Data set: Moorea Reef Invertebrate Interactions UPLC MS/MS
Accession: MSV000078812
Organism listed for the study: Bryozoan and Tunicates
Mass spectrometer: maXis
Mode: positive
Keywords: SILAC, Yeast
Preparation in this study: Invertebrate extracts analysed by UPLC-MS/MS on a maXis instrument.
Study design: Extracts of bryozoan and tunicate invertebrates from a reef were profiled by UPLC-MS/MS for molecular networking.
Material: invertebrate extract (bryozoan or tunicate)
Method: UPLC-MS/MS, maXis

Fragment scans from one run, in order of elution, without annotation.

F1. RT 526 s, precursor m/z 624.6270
{"peak_mz": [139.0713, 182.7812, 184.0985, 216.9185, 236.1511, 244.1306, 284.1499, 286.3030, 288.9186, 311.2902, 312.2951, 321.1602, 325.0320, 329.2338, 337.2755, 338.2664, 339.2698, 339.3321, 340.3571, 341.3549, 342.3602, 344.2225, 355.2946, 356.3464, 415.2189, 463.3005, 519.3495, 554.3733, 559.9421, 566.7968, 607.6138, 614.7732, 621.3844, 622.4806, 622.5370, 624.6276],
 "h": [6, 6, 7, 10, 6, 6, 7, 7, 6, 6, 7, 9, 7, 6, 8, 15, 11, 6, 30, 8, 6, 7, 8, 6, 7, 7, 6, 9, 6, 6, 6, 7, 6, 9, 26, 100]}

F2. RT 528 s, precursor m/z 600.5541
{"peak_mz": [50.9049, 97.0999, 154.0878, 158.9649, 165.0889, 183.1150, 225.0105, 227.1907, 257.2651, 261.1179, 274.1710, 283.2633, 284.2942, 285.3092, 300.2888, 310.1778, 311.1874, 329.2410, 343.1867, 397.2242, 399.2732, 412.2467, 476.3523, 488.2595, 500.4915, 507.8738, 536.1689, 538.5125, 538.6173, 539.4947, 552.3627, 563.4969, 598.3821, 598.5975, 598.9000, 600.5529],
 "h": [7, 7, 7, 5, 6, 5, 5, 6, 5, 6, 5, 11, 14, 5, 17, 5, 5, 10, 6, 5, 6, 6, 6, 5, 5, 6, 5, 15, 5, 5, 7, 5, 7, 6, 7, 100]}

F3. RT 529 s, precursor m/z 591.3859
{"peak_mz": [117.0887, 138.0981, 189.0458, 241.9263, 251.1922, 260.8056, 264.1310, 281.1373, 281.3208, 284.2206, 285.3248, 312.2480, 321.1534, 367.1469, 378.2356, 394.8660, 408.7559, 426.3245, 426.3574, 438.0051, 478.2890, 479.2629, 480.2691, 516.3627, 527.2943, 535.3105, 544.4260, 549.4598, 550.4828, 554.3607, 554.8738, 555.3793, 589.3825, 589.4637, 589.8461, 591.3868],
 "h": [13, 11, 11, 11, 10, 10, 12, 11, 10, 13, 11, 14, 10, 11, 12, 9, 11, 11, 13, 12, 11, 30, 14, 9, 9, 11, 12, 15, 9, 32, 33, 10, 24, 9, 9, 100]}

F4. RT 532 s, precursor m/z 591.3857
{"peak_mz": [158.9572, 161.1287, 180.1796, 207.1790, 242.7528, 254.1227, 286.1450, 290.1627, 293.1655, 312.2390, 317.1509, 328.3250, 336.3272, 340.2744, 365.3156, 367.1327, 387.1649, 390.8525, 409.7817, 426.3210, 457.2346, 458.7499, 479.2639, 479.3088, 480.2764, 486.3580, 489.2969, 489.5169, 507.2372, 531.3987, 534.4705, 554.8801, 589.3220, 589.4256, 589.4763, 591.3842],
 "h": [16, 13, 19, 13, 17, 17, 15, 19, 16, 16, 14, 16, 12, 12, 14, 15, 19, 15, 12, 16, 17, 17, 23, 12, 26, 20, 15, 18, 16, 13, 16, 14, 20, 18, 15, 100]}

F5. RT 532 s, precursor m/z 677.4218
{"peak_mz": [60.9805, 111.1337, 123.0533, 158.9678, 168.0820, 169.1047, 184.0778, 209.1188, 225.2163, 235.1223, 252.1070, 266.2783, 278.2399, 299.2611, 305.1365, 311.2562, 313.2733, 348.2493, 363.3149, 364.2426, 392.2812, 397.7482, 421.2921, 460.3915, 467.2795, 486.4413, 517.3481, 536.5002, 546.4044, 575.4565, 641.3597, 659.4811, 675.4156, 675.4539, 675.5254, 677.4249],
 "h": [21, 18, 26, 17, 22, 19, 42, 17, 25, 24, 23, 20, 20, 40, 19, 35, 18, 18, 26, 22, 25, 19, 20, 23, 20, 18, 24, 18, 18, 23, 23, 20, 23, 28, 33, 100]}

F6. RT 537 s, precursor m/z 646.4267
{"peak_mz": [106.0724, 121.0141, 137.0125, 184.0750, 195.0960, 200.9539, 203.1450, 205.0915, 211.1456, 226.9418, 252.2712, 253.1186, 262.1440, 277.1710, 280.1570, 281.1630, 285.2440, 296.1597, 335.9151, 391.3019, 415.2635, 473.2964, 478.3335, 509.4937, 562.5809, 586.3996, 587.4118, 588.4457, 627.4380, 642.5211, 643.2935, 643.5170, 644.2957, 644.4117, 644.5828, 646.4251],
 "h": [7, 6, 6, 7, 8, 6, 6, 6, 6, 12, 7, 7, 18, 8, 6, 8, 7, 6, 7, 12, 8, 8, 7, 6, 8, 30, 10, 7, 8, 9, 15, 16, 9, 11, 14, 100]}

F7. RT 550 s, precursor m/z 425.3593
{"peak_mz": [90.8764, 90.9731, 123.0842, 123.1129, 128.9650, 149.9654, 162.0212, 175.0006, 177.0881, 184.0771, 193.0816, 202.1824, 211.9847, 236.0443, 269.9390, 301.1404, 321.2638, 324.0756, 333.2231, 333.9533, 345.2051, 346.1666, 347.1479, 362.8565, 389.1519, 394.2890, 415.2030, 423.3646, 425.3559],
 "h": [10, 4, 17, 13, 9, 2, 9, 3, 17, 3, 9, 14, 17, 11, 7, 10, 12, 3, 9, 9, 8, 14, 12, 7, 10, 6, 6, 12, 100]}

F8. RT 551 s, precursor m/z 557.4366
{"peak_mz": [140.1477, 149.1287, 158.9635, 211.1342, 218.9182, 226.9578, 237.1153, 240.9157, 256.2617, 270.2749, 280.8572, 283.2615, 284.2646, 284.2909, 285.2676, 301.2923, 311.2922, 312.2958, 313.2961, 318.7767, 319.1141, 342.2440, 351.1133, 379.7417, 384.8908, 428.7344, 440.8694, 455.3356, 490.1730, 491.3362, 494.3565, 529.3972, 554.4026, 555.3209, 555.3536, 557.4349],
 "h": [17, 16, 15, 15, 18, 20, 17, 23, 31, 16, 18, 86, 20, 19, 15, 16, 100, 51, 15, 18, 21, 18, 15, 16, 20, 18, 21, 19, 20, 15, 15, 18, 20, 29, 23, 99]}

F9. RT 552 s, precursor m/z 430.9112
{"peak_mz": [112.9063, 119.0836, 119.0988, 125.0026, 136.9292, 149.9801, 158.9617, 166.0589, 177.1225, 184.0690, 203.0459, 214.9489, 226.9510, 235.1316, 260.2631, 262.2692, 289.2455, 300.2816, 311.2928, 341.7733, 350.0297, 375.2090, 397.2727, 403.2175, 428.4175, 429.1712, 429.2413],
 "h": [22, 40, 36, 42, 29, 12, 100, 33, 23, 42, 28, 46, 64, 25, 31, 24, 23, 14, 64, 8, 23, 10, 41, 20, 11, 15, 16]}

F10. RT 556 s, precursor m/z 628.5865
{"peak_mz": [109.0988, 119.0822, 119.1031, 123.1128, 132.1031, 217.1882, 226.9448, 247.1482, 256.2646, 286.3435, 288.9210, 301.3025, 307.2456, 311.2924, 312.3000, 313.3277, 320.2484, 322.1689, 323.1689, 328.3193, 340.3593, 341.3534, 373.2003, 417.3008, 434.3245, 452.8602, 482.3396, 561.7275, 562.5168, 563.5060, 567.5454, 587.3848, 624.6151, 625.6331, 626.6320, 628.5867],
 "h": [5, 5, 6, 5, 5, 5, 6, 5, 5, 5, 5, 5, 5, 5, 5, 5, 5, 12, 7, 9, 5, 10, 6, 5, 5, 5, 5, 6, 6, 5, 5, 5, 5, 19, 8, 100]}

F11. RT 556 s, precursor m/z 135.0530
{"peak_mz": [98.9627, 104.0582, 106.0627, 120.0794, 121.0879, 131.8906],
 "h": [23, 25, 100, 58, 38, 4]}

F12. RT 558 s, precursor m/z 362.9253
{"peak_mz": [115.0381, 133.0651, 158.1084, 158.9634, 170.0787, 177.1199, 184.0717, 195.0239, 195.0961, 206.1983, 211.1516, 214.1652, 226.7983, 226.9528, 231.2016, 235.9100, 237.1672, 239.1470, 251.1859, 252.1767, 265.1891, 305.2062, 307.3609, 315.8786, 321.1962, 324.3801, 341.2551, 360.3566, 361.1768, 361.2672],
 "h": [12, 23, 18, 100, 26, 10, 21, 15, 11, 19, 24, 19, 22, 41, 8, 8, 14, 12, 17, 20, 22, 11, 6, 20, 26, 17, 24, 19, 37, 13]}

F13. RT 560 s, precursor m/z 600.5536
{"peak_mz": [110.9010, 114.0459, 125.1069, 129.1569, 140.8595, 148.1173, 158.9671, 188.1523, 213.0775, 216.9506, 231.1014, 242.2493, 249.1061, 256.0920, 270.2702, 282.7265, 283.2610, 284.2715, 309.0678, 310.7239, 311.2931, 312.2970, 331.3445, 361.2324, 401.3458, 422.2638, 428.3509, 432.3863, 432.6634, 447.2815, 497.4118, 539.1519, 597.3238, 597.6966, 598.4651, 600.5526],
 "h": [7, 7, 9, 8, 7, 9, 10, 7, 7, 6, 7, 7, 7, 9, 6, 7, 35, 13, 6, 7, 100, 18, 6, 6, 8, 6, 6, 7, 6, 7, 7, 8, 7, 7, 7, 48]}

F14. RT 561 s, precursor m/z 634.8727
{"peak_mz": [95.1012, 150.0650, 158.9629, 170.1199, 179.8538, 192.8106, 194.2300, 211.0905, 216.1282, 226.9517, 227.8204, 227.9525, 237.1637, 264.2663, 274.2430, 288.2919, 294.9250, 311.2868, 323.1198, 362.9263, 389.7126, 410.3141, 414.6595, 493.3259, 535.3854, 541.4497, 556.5112, 569.6506, 577.3546, 598.5721, 605.4776, 607.4221, 631.5081, 631.5644, 631.6044, 632.6111],
 "h": [19, 16, 23, 19, 13, 16, 24, 11, 15, 100, 13, 16, 12, 12, 16, 15, 14, 14, 13, 28, 16, 13, 16, 12, 15, 16, 12, 19, 14, 13, 14, 12, 28, 14, 12, 16]}

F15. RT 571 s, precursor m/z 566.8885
{"peak_mz": [120.0884, 133.0880, 140.0511, 142.9422, 156.0940, 158.9635, 159.1178, 175.1453, 183.1741, 211.0503, 215.1033, 221.1486, 223.1466, 224.8732, 226.9512, 227.1157, 240.2554, 241.1966, 256.2640, 273.1613, 277.1926, 282.0584, 282.2823, 286.2863, 292.1618, 341.2695, 344.2707, 364.8483, 368.8712, 386.3045, 409.2183, 421.2840, 428.1662, 476.4042, 507.3986, 522.5184],
 "h": [18, 25, 14, 13, 17, 27, 16, 14, 18, 14, 20, 16, 23, 13, 100, 14, 14, 13, 18, 12, 13, 13, 15, 15, 13, 15, 23, 14, 13, 15, 13, 17, 22, 14, 17, 13]}

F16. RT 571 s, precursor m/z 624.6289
{"peak_mz": [97.0645, 109.0967, 121.1194, 137.1337, 145.1048, 151.1514, 157.1020, 158.1108, 161.0941, 187.1662, 193.1064, 209.1303, 211.1457, 218.9240, 226.9477, 234.1474, 263.1846, 265.1954, 274.2927, 285.1588, 298.1862, 299.1624, 311.2964, 312.2584, 339.3297, 340.3589, 341.3637, 341.3932, 351.2325, 440.7523, 513.3748, 621.4022, 621.4789, 622.3784, 622.4244, 624.6298],
 "h": [15, 18, 16, 14, 34, 19, 14, 18, 14, 17, 18, 18, 14, 17, 25, 14, 22, 14, 18, 14, 16, 14, 45, 14, 15, 44, 23, 16, 15, 16, 16, 16, 17, 18, 22, 100]}

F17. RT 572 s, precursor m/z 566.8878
{"peak_mz": [93.0718, 98.0034, 119.0835, 158.9619, 159.9660, 161.1363, 166.2177, 167.0856, 197.1377, 226.9513, 227.1397, 227.2057, 249.1503, 261.9566, 262.2561, 275.1268, 282.2722, 284.2949, 300.2815, 309.2745, 312.3251, 314.3143, 340.8838, 340.9426, 435.2494, 449.2486, 465.3640, 477.3510, 505.3084, 506.3507, 508.9275, 522.4412, 564.3566, 565.2449, 565.3494],
 "h": [10, 11, 10, 80, 10, 15, 12, 12, 13, 100, 10, 11, 14, 16, 11, 11, 12, 15, 12, 11, 12, 10, 13, 13, 11, 12, 10, 11, 9, 9, 16, 12, 11, 10, 15]}

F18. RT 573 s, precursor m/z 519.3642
{"peak_mz": [97.0606, 97.0998, 133.1017, 180.1048, 183.8342, 195.1293, 212.2250, 218.2388, 235.1436, 244.1462, 253.1826, 278.0043, 295.0346, 295.1141, 297.2183, 345.1974, 354.3929, 407.2377, 408.0843, 408.2410, 409.2339, 410.2363, 442.8174, 455.4881, 456.1718, 457.3578, 460.3386, 465.1836, 485.2707, 485.8535, 499.3838, 514.0643, 517.1988, 517.2756, 517.3632, 519.3650],
 "h": [3, 4, 3, 4, 4, 3, 3, 3, 3, 4, 3, 3, 4, 7, 3, 3, 4, 38, 3, 7, 4, 3, 3, 3, 3, 3, 4, 3, 3, 4, 3, 3, 3, 3, 4, 100]}

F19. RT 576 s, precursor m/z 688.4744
{"peak_mz": [126.0297, 135.0871, 144.0740, 158.9623, 184.0727, 192.1844, 225.0403, 226.9510, 227.1367, 251.0912, 255.0399, 255.0939, 283.1919, 290.2644, 308.1493, 313.2620, 326.1663, 335.2229, 345.2235, 367.1656, 379.2791, 391.2223, 396.1790, 409.3310, 447.3591, 521.4052, 595.3316, 597.5709, 626.4340, 628.4450, 632.4252, 684.4837, 685.6238, 686.4602, 686.5685, 688.4727],
 "h": [27, 35, 31, 36, 100, 31, 35, 78, 26, 30, 29, 42, 30, 26, 27, 30, 27, 27, 30, 42, 45, 27, 27, 28, 31, 27, 26, 27, 50, 32, 28, 32, 32, 70, 29, 99]}

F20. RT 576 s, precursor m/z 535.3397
{"peak_mz": [50.0204, 157.0971, 161.1340, 177.0563, 181.1153, 199.1395, 205.1998, 209.1217, 214.1709, 223.1555, 236.1084, 239.1161, 247.1670, 252.1892, 263.1696, 300.8884, 302.3011, 303.1975, 311.2820, 312.3168, 317.2550, 330.2380, 332.9471, 333.2666, 366.3276, 413.2962, 445.3618, 452.1241, 473.3524, 496.3130, 509.8073, 532.4395, 533.3654, 533.3729, 533.4310, 535.3354],
 "h": [67, 67, 75, 72, 67, 58, 69, 77, 58, 80, 67, 69, 81, 63, 100, 58, 63, 64, 83, 86, 63, 59, 75, 77, 58, 73, 80, 70, 70, 67, 67, 69, 61, 100, 63, 63]}

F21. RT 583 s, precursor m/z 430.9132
{"peak_mz": [67.0156, 90.9750, 156.1463, 158.9638, 159.9620, 197.0177, 226.9502, 241.0794, 311.2892, 312.2972, 323.8680, 391.8640, 397.3220, 404.3286, 429.2825],
 "h": [31, 25, 23, 100, 19, 13, 59, 26, 17, 21, 22, 17, 25, 23, 24]}

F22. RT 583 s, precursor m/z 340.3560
{"peak_mz": [113.0606, 116.1029, 135.0108, 135.1241, 153.1264, 155.9699, 156.0668, 242.2481, 340.3589],
 "h": [25, 20, 11, 14, 18, 19, 18, 17, 100]}

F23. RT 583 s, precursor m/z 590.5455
{"peak_mz": [158.9548, 174.1256, 181.0832, 184.8930, 204.1388, 205.1401, 216.1256, 248.1187, 255.8347, 263.1976, 277.7957, 278.1306, 279.2862, 280.1178, 283.2615, 284.2953, 284.3344, 285.2949, 286.3067, 294.1507, 310.3319, 312.3251, 312.3640, 314.3215, 315.2708, 336.3224, 338.3394, 419.1559, 489.4292, 498.8376, 501.4532, 529.3653, 546.5117, 551.4048, 588.4124, 590.5467],
 "h": [18, 15, 17, 15, 17, 15, 18, 15, 16, 18, 15, 20, 15, 15, 46, 62, 19, 21, 19, 15, 15, 45, 16, 15, 22, 31, 29, 15, 16, 15, 16, 16, 16, 16, 15, 100]}

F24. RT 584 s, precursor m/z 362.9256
{"peak_mz": [83.0637, 90.9750, 107.0930, 121.0997, 137.0941, 145.1025, 149.1044, 151.1441, 158.9665, 159.1128, 161.0934, 172.1131, 178.1086, 184.0841, 184.1122, 185.1266, 186.1011, 191.1766, 206.9902, 211.1516, 212.1556, 226.9540, 235.1224, 237.1702, 239.1715, 240.2648, 245.2197, 256.2612, 292.3659, 294.1404, 300.2850, 324.3549, 347.1813, 360.1980, 361.1763, 361.2104],
 "h": [46, 42, 55, 34, 37, 44, 40, 38, 100, 29, 57, 32, 51, 40, 44, 90, 46, 44, 47, 41, 46, 49, 40, 40, 76, 36, 32, 38, 33, 47, 46, 39, 33, 54, 51, 31]}

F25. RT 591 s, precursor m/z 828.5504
{"peak_mz": [147.9869, 184.0718, 226.9434, 244.9924, 257.3004, 307.1516, 309.1487, 336.2216, 362.9185, 370.6727, 393.2234, 413.2680, 420.8844, 420.9249, 461.4122, 514.2542, 522.5140, 567.9011, 585.4584, 645.4705, 756.4155, 762.6041, 763.5821, 767.5058, 769.4824, 770.4793, 771.4805, 771.5289, 803.6216, 804.5804, 824.7062, 825.5195, 825.6999, 826.5715, 826.6923, 828.5574],
 "h": [22, 100, 21, 22, 32, 24, 23, 22, 25, 24, 25, 21, 23, 22, 33, 29, 22, 21, 25, 29, 22, 23, 37, 40, 59, 34, 55, 29, 23, 31, 28, 25, 39, 34, 26, 89]}

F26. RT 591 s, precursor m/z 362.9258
{"peak_mz": [120.0165, 122.0932, 149.0995, 155.0224, 158.9602, 178.9936, 191.0721, 226.9582, 270.2757, 305.1575, 361.1385, 361.2141, 361.2821],
 "h": [45, 32, 5, 51, 100, 17, 51, 34, 34, 49, 33, 25, 33]}

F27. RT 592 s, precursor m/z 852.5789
{"peak_mz": [147.0182, 184.0713, 265.0400, 293.1486, 296.1085, 362.2809, 430.9371, 431.9321, 449.9109, 460.9210, 466.8670, 481.7590, 485.3236, 515.2740, 525.3184, 557.8641, 668.4578, 727.4633, 727.5990, 781.1375, 782.5192, 782.6085, 783.5143, 783.5313, 784.3928, 784.4948, 784.5933, 785.5948, 785.7247, 786.5399, 787.5498, 788.5554, 795.5399, 796.4901, 806.3247, 852.5797],
 "h": [21, 16, 15, 15, 15, 19, 21, 17, 19, 17, 22, 14, 15, 21, 17, 18, 16, 18, 16, 15, 51, 15, 22, 14, 15, 15, 100, 43, 16, 37, 35, 27, 19, 17, 16, 19]}

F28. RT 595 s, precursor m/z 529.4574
{"peak_mz": [117.0521, 123.9485, 144.9946, 146.9796, 165.0914, 177.1436, 179.0388, 197.0847, 226.9446, 249.1159, 251.0849, 253.0618, 255.0495, 255.0971, 259.1251, 283.2641, 291.1564, 296.1838, 329.2304, 333.2776, 344.2265, 375.3322, 385.3084, 421.2564, 459.2273, 460.4088, 462.3654, 463.3582, 477.3077, 485.3235, 494.5334, 516.0237, 526.3948, 527.3810, 527.4351, 529.4601],
 "h": [19, 19, 15, 25, 18, 20, 17, 13, 20, 16, 18, 14, 17, 17, 19, 43, 20, 15, 18, 19, 19, 22, 25, 19, 17, 21, 18, 28, 16, 14, 14, 15, 14, 19, 16, 100]}

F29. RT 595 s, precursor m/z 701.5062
{"peak_mz": [111.0793, 123.1151, 135.1165, 137.0700, 177.1516, 184.0732, 185.0804, 212.0803, 213.0489, 226.8312, 226.9504, 231.1744, 255.1067, 257.2524, 264.9786, 271.2707, 305.2479, 307.1865, 312.2515, 339.2881, 339.3177, 340.2879, 362.9259, 375.1936, 430.9188, 446.3447, 449.2657, 525.3641, 561.5257, 585.4874, 634.4229, 635.4536, 653.9232, 662.4498, 694.0818, 701.5044],
 "h": [11, 9, 8, 8, 9, 24, 12, 11, 9, 9, 100, 12, 8, 10, 8, 8, 8, 11, 10, 11, 12, 18, 28, 8, 18, 8, 8, 9, 19, 8, 13, 9, 9, 16, 8, 72]}

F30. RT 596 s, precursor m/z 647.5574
{"peak_mz": [130.0923, 158.9599, 217.1297, 226.1226, 226.9507, 227.9589, 242.9192, 255.1290, 276.2596, 284.9117, 304.1584, 308.2979, 312.1953, 322.1855, 342.2073, 350.0855, 350.1575, 351.1581, 362.2923, 368.3167, 378.2227, 406.2229, 407.2333, 429.1671, 462.2789, 485.4245, 518.3262, 602.4139, 612.3253, 644.4784, 644.5447, 644.6033, 645.3254, 645.4882, 645.5392, 647.5592],
 "h": [19, 15, 17, 17, 28, 19, 15, 17, 16, 15, 17, 16, 14, 17, 14, 18, 14, 15, 15, 22, 28, 16, 18, 18, 18, 16, 15, 15, 15, 30, 17, 17, 15, 14, 16, 100]}
